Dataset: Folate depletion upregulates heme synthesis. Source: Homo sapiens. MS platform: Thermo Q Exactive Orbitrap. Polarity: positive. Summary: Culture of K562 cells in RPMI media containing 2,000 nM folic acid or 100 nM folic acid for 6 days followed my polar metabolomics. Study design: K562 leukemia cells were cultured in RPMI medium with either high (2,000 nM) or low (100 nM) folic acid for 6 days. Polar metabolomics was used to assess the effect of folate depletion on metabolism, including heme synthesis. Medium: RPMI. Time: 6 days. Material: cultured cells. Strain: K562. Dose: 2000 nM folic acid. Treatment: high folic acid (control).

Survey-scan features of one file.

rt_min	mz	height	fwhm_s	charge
5.99	176.066	1.1e5	11	-
6.03	228.098	3.4e5	76	-
6.03	174.080	2.0e5	54	-
6.03	321.130	1.5e5	24	-
6.07	281.135	2.5e5	24	-
6.07	231.061	2.4e5	17	-
6.07	179.107	1.4e5	11	-
6.10	201.135	1.5e5	13	-
6.10	273.080	1.4e5	28	-
6.10	150.051	1.1e5	9	-
6.14	174.059	5.1e5	30	-
6.14	195.077	3.0e5	28	-
6.14	312.069	2.7e5	28	-
6.14	339.117	2.2e5	20	-
6.14	87.026	1.6e5	15	-
6.14	170.060	1.5e5	15	-
6.14	188.062	1.3e5	15	-
6.18	213.087	1.5e6	24	-
6.18	322.107	6.5e5	13	-
6.18	243.053	4.1e5	17	-
6.18	159.092	4.0e5	22	-
6.18	118.065	2.6e5	20	-
6.18	377.146	2.6e5	15	-
6.18	292.114	2.3e5	17	-
6.18	269.054	2.2e5	20	-
6.18	132.081	2.1e5	20	-
6.18	151.058	2.0e5	15	-
6.18	425.129	1.4e5	13	-
6.18	297.070	1.2e5	13	-
6.18	304.140	1.1e5	33	-
6.18	221.113	1.1e5	35	-
6.18	187.108	1.1e5	39	-
6.18	166.108	1.0e5	9	-
6.18	261.121	1.0e5	35	-
6.21	275.124	1.3e6	26	1
6.21	126.019	1.1e6	61	-
6.21	199.108	1.0e6	20	-
6.21	227.079	9.6e5	20	1
6.21	207.077	9.0e5	20	1
6.21	216.134	8.5e5	20	-
6.21	146.060	7.3e5	20	-
6.21	144.081	3.4e5	15	-
6.21	138.049	3.3e5	17	-
6.21	155.155	3.1e5	17	-
6.21	307.077	1.9e5	13	-
6.21	128.071	1.5e5	17	-
6.21	283.140	1.5e5	22	-
6.21	311.085	1.5e5	20	-
6.21	335.145	1.3e5	26	-
6.21	113.035	1.1e5	17	-
6.25	201.051	1.2e6	43	1
6.25	158.081	1.0e6	37	-
6.25	156.072	7.3e5	17	-
6.25	234.077	4.5e5	113	-
6.25	274.090	3.8e5	17	-
6.25	249.061	2.4e5	17	-
6.25	158.093	2.3e5	22	-
6.25	250.051	2.3e5	26	-
6.25	229.099	1.8e5	15	-
6.25	167.082	1.8e5	41	-
6.25	204.100	1.6e5	15	-
6.25	216.098	1.5e5	20	-
6.25	186.096	1.5e5	30	-
6.25	205.087	1.1e5	22	-
6.25	132.066	1.1e5	15	-
6.25	233.102	1.1e5	17	-
6.25	852.180	1.1e5	9	-
6.25	137.071	1.0e5	13	-
6.25	178.134	1.0e5	22	-
6.29	176.092	2.3e5	54	-
6.29	364.124	1.6e5	63	-
6.29	194.023	1.5e5	20	-
6.29	369.080	1.4e5	20	-
6.29	234.185	1.2e5	17	-
6.32	339.264	4.1e5	39	-
6.32	358.114	3.4e5	37	-
6.32	182.191	3.1e5	28	-
6.32	172.072	2.2e5	15	-
6.32	281.063	1.6e5	37	-
6.32	178.123	1.5e5	22	-
6.32	119.086	1.2e5	37	-
6.32	157.097	1.1e5	20	-
6.32	179.107	1.1e5	17	-
6.36	168.077	1.4e6	22	1
6.36	335.106	1.3e6	26	-
6.36	125.071	9.1e5	28	-
6.36	156.077	5.8e5	28	-
6.36	244.080	5.2e5	35	-
6.36	142.098	5.1e5	22	-
6.36	138.076	2.8e5	43	-
6.36	184.072	2.4e5	17	-
6.36	183.040	1.8e5	54	-
6.36	270.218	1.7e5	28	-
6.36	206.054	1.7e5	11	-
6.36	258.098	1.2e5	37	-
6.36	107.061	1.1e5	17	-
6.39	222.097	5.0e5	37	-
6.39	188.176	2.6e5	121	-
6.39	687.216	1.3e5	11	-
6.39	382.135	1.2e5	33	-
6.39	214.180	1.0e5	17	-
6.43	217.082	1.0e6	22	-
6.43	112.051	8.1e5	17	-
6.43	138.055	3.4e5	26	-
6.43	266.075	3.3e5	13	-
6.43	72.081	2.0e5	65	-
6.43	301.171	1.8e5	13	-
6.43	299.124	1.2e5	37	-
6.43	349.698	1.1e5	15	-
6.47	244.093	6.3e5	22	-
6.47	601.335	4.2e5	15	1
6.47	198.088	4.2e5	17	-
6.47	130.061	1.6e5	9	-
6.47	165.051	1.3e5	20	-
6.47	155.057	1.3e5	11	-
6.47	331.064	1.3e5	17	-
6.47	326.108	1.0e5	15	-
6.50	219.098	1.2e6	15	1
6.50	202.071	8.1e5	41	-
6.50	282.120	5.9e5	17	-
6.50	115.123	3.4e5	87	-
6.50	270.109	2.2e5	102	-
6.50	331.150	2.1e5	11	-
6.50	253.139	2.0e5	9	-
6.50	181.029	1.9e5	17	-
6.50	236.077	1.8e5	19	-
6.50	238.082	1.7e5	30	-
6.50	97.992	1.5e5	61	-
6.54	255.109	6.3e5	9	-
6.54	233.059	4.3e5	9	-
6.54	253.130	3.8e5	13	-
6.54	262.092	2.7e5	61	-
6.54	214.119	2.4e5	35	-
6.54	140.002	2.3e5	22	-
6.54	257.113	1.4e5	24	-
6.58	153.030	1.6e6	9	-
6.58	172.024	1.4e6	9	-
6.58	293.075	1.3e6	11	-
6.58	402.140	1.2e6	6	-
6.58	188.056	1.1e6	13	-
6.58	123.055	1.1e6	15	-
6.58	403.098	9.4e5	11	-
6.58	268.103	8.3e5	9	-
6.58	370.077	8.2e5	11	-
6.58	172.061	8.0e5	13	-
6.58	215.067	7.8e5	11	-
6.58	431.130	7.7e5	9	-
6.58	243.098	6.6e5	17	-
6.58	84.045	6.5e5	11	-
6.58	301.103	6.3e5	11	-
6.58	310.113	6.1e5	13	-
6.58	371.193	5.7e5	9	-
6.58	329.098	5.6e5	15	-
6.58	233.077	5.3e5	11	-
6.58	191.067	4.9e5	9	-
6.58	408.054	4.1e5	9	-
6.58	178.071	3.8e5	11	-
6.58	246.109	3.7e5	11	-
6.58	154.014	3.6e5	15	-
6.58	233.113	3.6e5	17	-
6.58	303.119	3.2e5	11	-
6.58	255.061	3.2e5	19	-
6.58	128.034	3.0e5	39	-
6.58	131.082	3.0e5	76	-
6.58	285.072	2.8e5	28	-
6.58	266.114	2.7e5	9	-
6.58	213.051	2.7e5	11	-
6.58	315.119	2.5e5	9	-
6.58	212.103	2.4e5	6	-
6.58	292.103	2.4e5	17	-
6.58	272.089	2.4e5	11	-
6.58	198.076	2.2e5	9	-
6.58	273.108	2.1e5	17	-
6.58	144.066	2.0e5	11	-
6.58	319.114	2.0e5	15	-
6.58	343.113	1.9e5	11	-
6.61	214.083	1.3e6	9	-
6.61	376.088	1.0e6	9	-
6.61	176.038	9.9e5	9	-
6.61	113.035	9.8e5	9	-
6.61	258.061	9.7e5	17	-
6.61	418.098	9.5e5	9	-
6.61	184.108	9.3e5	22	-
6.61	229.082	9.0e5	13	-
6.61	228.050	8.9e5	9	-
6.61	106.050	8.5e5	9	-
6.61	460.145	8.3e5	9	-
6.61	257.077	7.9e5	11	-
6.61	404.119	7.3e5	9	-
6.61	234.061	7.3e5	9	-
6.61	170.093	7.2e5	9	-
6.61	226.071	6.8e5	26	-
6.61	200.056	6.7e5	13	-
6.61	259.093	6.7e5	17	-
6.61	154.050	6.5e5	11	-
6.61	478.102	6.4e5	9	-
6.61	286.105	6.4e5	17	-
6.61	386.072	6.3e5	11	-
6.61	199.072	5.6e5	11	-
6.61	269.077	5.5e5	13	-
